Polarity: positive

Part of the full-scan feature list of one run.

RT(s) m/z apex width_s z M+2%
435 510.391 9.3e5 3 1 2
435 456.404 6.9e5 2 1 3
435 532.377 3.3e5 3 1 -
435 379.283 3.5e4 3 1 -
435 456.622 3.3e4 2 1 -
435 510.622 3.3e4 2 - -
436 526.314 1.6e5 10 1 3
436 482.420 1.3e5 3 1 4
437 548.295 3.5e4 12 1 -
437 279.233 3.5e4 3 1 -
439 492.345 1.1e5 3 - -
440 337.274 7.0e4 3 1 -
440 377.265 6.8e4 3 1 -
440 197.121 6.1e4 3 2 -
440 439.236 4.2e4 3 1 5
440 245.227 3.5e4 3 1 -
440 263.237 7.1e4 3 1 -
440 355.285 3.7e4 3 1 -
444 735.416 3.4e4 2 1 10
445 492.345 9.9e4 4 - -
448 329.246 1.4e6 3 1 1
448 367.194 2.0e5 3 1 2
448 782.565 1.5e5 3 1 -
448 373.210 1.1e5 3 1 -
448 385.167 1.0e5 3 1 30
448 311.236 9.2e4 3 1 2
448 808.577 6.3e4 3 1 -
448 351.217 3.8e4 3 1 13
448 725.554 7.0e4 6 1 19
450 214.919 8.5e5 1 - -
450 84.959 6.9e5 1 - -
453 742.501 1.0e6 2 1 7
453 735.398 8.5e5 4 1 12
454 714.464 1.2e6 3 1 7
454 473.193 9.5e5 2 1 2
454 307.128 2.4e5 2 1 2
454 368.199 5.0e4 3 2 -
454 714.737 4.9e4 2 1 -
454 455.181 4.7e4 2 1 -
454 473.412 3.8e4 2 1 -
454 719.425 4.5e6 4 1 17
454 719.696 3.9e5 3 1 4
454 719.801 1.6e5 3 - -
454 719.908 1.4e5 3 1 -
454 720.042 1.1e5 3 1 -
454 484.436 4.4e4 3 1 4
454 721.218 3.6e4 2 - -
455 717.409 7.0e5 2 1 -
455 741.403 1.0e5 2 - -
455 305.248 2.8e6 3 1 1
455 782.565 4.2e5 3 1 -
455 760.585 3.5e5 43 1 -
455 287.239 3.0e5 2 - -
455 703.572 2.5e5 36 1 -
455 808.580 1.6e5 3 1 -
455 361.165 1.5e5 3 1 35
455 786.599 1.5e5 44 - -
455 343.196 1.5e5 3 1 2
455 269.227 9.2e4 3 - -
455 780.550 7.5e4 3 - -
455 305.562 5.4e4 3 1 -
455 288.239 5.1e4 3 1 -
455 221.154 4.8e4 3 1 -
455 733.379 3.6e4 2 1 -
456 349.211 1.0e5 3 1 2
456 270.279 4.0e4 3 1 -
456 480.345 4.8e4 3 1 -
457 282.281 3.4e4 2 1 -
457 313.274 8.6e4 3 1 2
457 368.426 7.2e4 3 1 -
459 331.262 4.3e5 2 1 2
459 387.182 3.2e4 3 1 32
460 375.226 3.4e4 3 1 -
461 782.565 1.2e6 3 1 11
461 263.237 7.3e5 3 1 -
461 725.554 5.7e5 3 1 21
461 808.582 5.2e5 3 1 18
461 780.551 2.4e5 3 1 -
461 337.169 1.8e5 4 1 34
461 245.227 1.7e5 3 1 -
461 806.564 1.2e5 3 1 -
461 766.568 8.7e4 3 1 -
461 804.550 7.7e4 3 1 -
461 756.547 5.6e4 3 1 -
461 768.576 5.4e4 3 1 18
461 281.247 4.9e4 3 - -
461 782.851 3.8e4 3 1 -
461 319.192 3.6e4 3 1 -
462 832.578 7.4e4 3 1 -
462 325.210 4.2e4 3 1 -
462 850.551 4.1e4 3 1 11
463 339.289 4.2e4 3 1 -
464 313.275 1.9e5 3 1 2
467 510.354 4.2e4 3 1 -
468 282.222 3.5e5 2 1 -
468 574.382 3.8e4 3 1 -
468 552.401 8.6e4 3 1 4
470 339.289 8.2e4 3 1 -
470 357.301 5.3e4 3 1 -
470 379.282 4.1e4 3 1 -
470 265.253 3.6e4 2 1 -
471 198.185 7.9e4 87 - -
471 307.264 1.2e5 3 1 2
471 363.182 4.1e4 3 1 33
472 90.508 4.6e4 24 - -
473 559.130 4.1e4 3 1 30
473 139.987 1.3e5 25 - -
475 141.984 4.3e4 25 1 -
479 516.344 1.7e5 4 1 -
479 494.362 4.9e5 4 1 -
480 279.093 4.5e4 23 1 -
481 333.280 6.4e4 2 1 -
481 520.374 5.5e4 3 1 -
481 496.376 9.2e4 4 1 -
481 758.567 7.0e4 43 1 -
481 787.602 5.2e4 45 1 -
481 518.359 5.1e4 4 1 -
481 705.584 4.8e4 45 - -
481 675.542 3.5e4 13 1 8
482 406.328 1.7e5 5 1 2
482 338.342 1.0e5 4 1 -
483 538.424 6.4e4 4 1 -
483 560.404 3.7e4 5 1 -
483 488.357 3.5e4 74 - -
486 395.220 3.3e4 3 1 39
489 493.312 5.1e4 63 1 -
489 449.287 4.6e4 74 1 4
489 782.565 1.2e6 3 1 10
489 808.582 5.4e5 3 1 15
489 725.554 4.5e5 3 1 -
489 780.551 2.5e5 3 1 -
489 727.568 1.5e5 3 1 6
489 806.564 1.2e5 3 1 -
489 766.568 8.3e4 3 1 65
489 804.551 7.8e4 3 1 -
489 832.578 6.7e4 3 1 -
489 756.550 6.0e4 3 1 -
489 697.524 4.7e4 13 1 -
489 537.339 4.2e4 45 1 -
489 782.851 4.1e4 3 1 -
489 723.536 3.9e4 3 1 -
489 850.552 3.7e4 3 1 11
489 405.261 3.4e4 80 - -
489 581.365 3.3e4 17 1 5
492 196.171 2.3e5 60 1 -
493 310.309 3.2e4 4 1 -
493 284.295 4.3e4 3 1 -
494 473.299 5.6e4 3 1 3
511 561.412 4.4e4 4 1 6
511 605.437 3.8e4 4 1 -
512 517.385 3.6e4 4 1 -
515 391.284 7.0e4 4 1 9
516 413.266 6.9e5 4 1 2
526 338.342 1.9e5 3 1 2
570 279.094 5.9e4 1 1 -
573 553.387 3.3e5 3 1 6
573 531.408 1.5e5 4 1 8
574 553.392 3.2e5 4 1 6
600 279.094 5.1e4 1 1 -
600 304.302 4.6e4 2 - -
613 429.373 8.1e4 4 1 10
630 369.353 5.0e4 1 1 -
630 279.095 3.9e4 3 - -
631 124.088 3.7e5 6 - -
634 102.128 3.3e4 6 1 -
635 144.984 2.0e6 2 1 46
635 103.956 1.2e6 2 1 41
635 537.340 8.8e4 2 1 -
635 493.313 8.7e4 3 1 -
635 581.367 7.5e4 2 1 5
635 449.287 7.2e4 3 1 -
635 413.266 5.9e4 2 - -
635 625.391 5.3e4 2 1 -
635 405.261 5.2e4 3 1 -
635 147.104 3.7e4 2 - -
635 118.122 3.3e4 6 - -
636 804.549 6.2e5 2 1 -
636 828.550 2.4e5 2 1 -
636 876.569 2.3e5 1 1 28
636 848.541 1.5e5 1 1 -
636 824.551 1.1e5 2 1 -
636 872.538 1.1e5 2 - -
636 247.167 1.1e5 1 - -
636 851.555 1.0e5 1 1 8
636 349.183 6.7e4 2 1 -
636 854.565 6.5e4 2 1 23
636 230.141 6.4e4 1 - -
636 874.551 5.5e4 2 - -
636 820.524 5.2e4 1 1 47
636 896.537 4.5e4 2 1 -
636 305.157 4.1e4 2 - -
636 782.565 2.6e6 2 1 -
636 808.582 1.6e6 2 1 -
636 780.551 1.0e6 2 1 -
636 725.554 2.8e5 1 1 -
636 832.578 2.4e5 2 1 -
636 756.550 2.0e5 2 1 -
636 768.579 1.4e5 2 1 -
636 727.566 1.3e5 1 1 -
636 754.539 1.0e5 2 1 -
636 798.541 9.9e4 1 - -
636 834.597 9.8e4 2 - -
636 782.851 8.2e4 1 - -
636 766.571 7.3e4 1 - -
636 818.599 4.2e4 2 1 -
636 802.536 3.7e4 1 - -
636 784.581 9.0e5 2 1 -
636 806.564 6.9e5 2 1 -
636 810.596 6.4e5 2 1 23
636 214.918 3.6e5 2 - -
636 760.863 8.9e4 2 - -
636 830.562 7.4e4 2 1 -
636 239.966 6.5e4 2 1 -
636 786.887 5.7e4 1 - -
636 344.874 5.3e4 1 - -
636 232.927 4.8e4 1 - -
636 198.939 3.9e4 2 - -
636 790.557 3.9e4 2 1 -
636 474.831 3.8e4 1 - -
636 760.586 3.0e6 2 1 6
636 786.600 2.8e6 2 1 21
636 758.567 1.6e6 2 1 -
636 703.572 4.8e5 2 1 -
636 705.587 2.7e5 2 1 9
636 746.600 2.4e5 2 1 20
636 399.769 2.2e5 2 2 -
636 734.566 2.1e5 2 1 -
636 478.330 2.0e5 2 1 4
636 412.779 1.8e5 2 2 -
636 744.583 1.8e5 2 1 -
636 774.603 1.5e5 2 1 -
636 732.554 1.3e5 2 1 -
636 398.762 1.3e5 2 2 -
636 772.614 1.2e5 2 1 -
636 813.680 1.1e5 2 - -
636 752.555 1.1e5 2 - -
636 371.264 9.6e4 2 2 -
636 794.599 9.4e4 2 1 -
636 504.344 8.0e4 2 1 -
636 506.359 7.7e4 2 1 -
636 372.274 7.0e4 2 2 -
636 410.762 6.8e4 2 2 -
636 502.327 6.6e4 2 1 -
636 411.769 6.5e4 2 2 -
636 184.073 6.0e4 2 - -
636 319.196 5.6e4 2 1 -
636 750.538 5.6e4 2 1 -
636 724.519 5.0e4 2 - -
636 718.576 4.6e4 3 1 53
636 836.609 4.1e4 2 1 -
636 797.624 4.0e4 1 - -
636 391.778 3.9e4 2 2 -
636 700.525 3.7e4 2 - -
636 392.778 3.7e4 2 1 -
636 425.309 3.5e4 2 - -
636 395.759 3.3e4 2 - -
636 603.534 3.3e4 3 1 -
636 776.555 3.2e4 2 1 -
637 139.988 2.8e5 3 1 37
637 271.916 7.2e4 2 - -
637 230.889 6.9e4 2 - -
637 98.962 5.2e4 4 - -
637 137.987 9.9e4 4 - -
637 165.986 3.9e4 4 - -
638 96.961 5.6e4 6 - -
638 230.141 4.6e4 3 1 -
638 241.884 3.7e4 3 - -
638 124.087 6.3e4 6 - -
638 172.957 6.2e4 3 - -
638 131.929 3.6e4 3 - -
639 142.976 4.3e4 9 - -
639 128.951 2.8e5 36 1 -
639 169.977 4.1e4 22 1 -
639 89.508 5.5e4 17 - -
640 158.963 8.5e4 15 - -
642 130.967 3.4e5 14 - -
642 97.992 7.1e4 16 - -
642 219.899 3.3e4 11 - -
643 125.987 2.5e5 19 - -
644 208.944 3.3e4 15 - -
653 154.989 8.4e4 38 - -
655 113.964 4.6e5 38 - -
660 214.919 1.0e6 1 - -
660 84.960 8.3e5 1 - -
660 232.929 1.1e5 2 - -
660 298.044 8.4e4 1 - -
660 279.095 6.0e4 2 1 -
660 182.985 5.3e4 28 - -
665 141.960 3.3e5 42 - -
688 236.070 3.5e4 27 - -
690 214.919 1.0e6 1 1 -
690 84.960 9.8e5 1 1 -
690 298.044 1.1e5 1 1 -
690 279.094 5.9e4 1 1 -
690 316.054 4.0e4 1 - -
690 241.980 3.8e4 2 - -
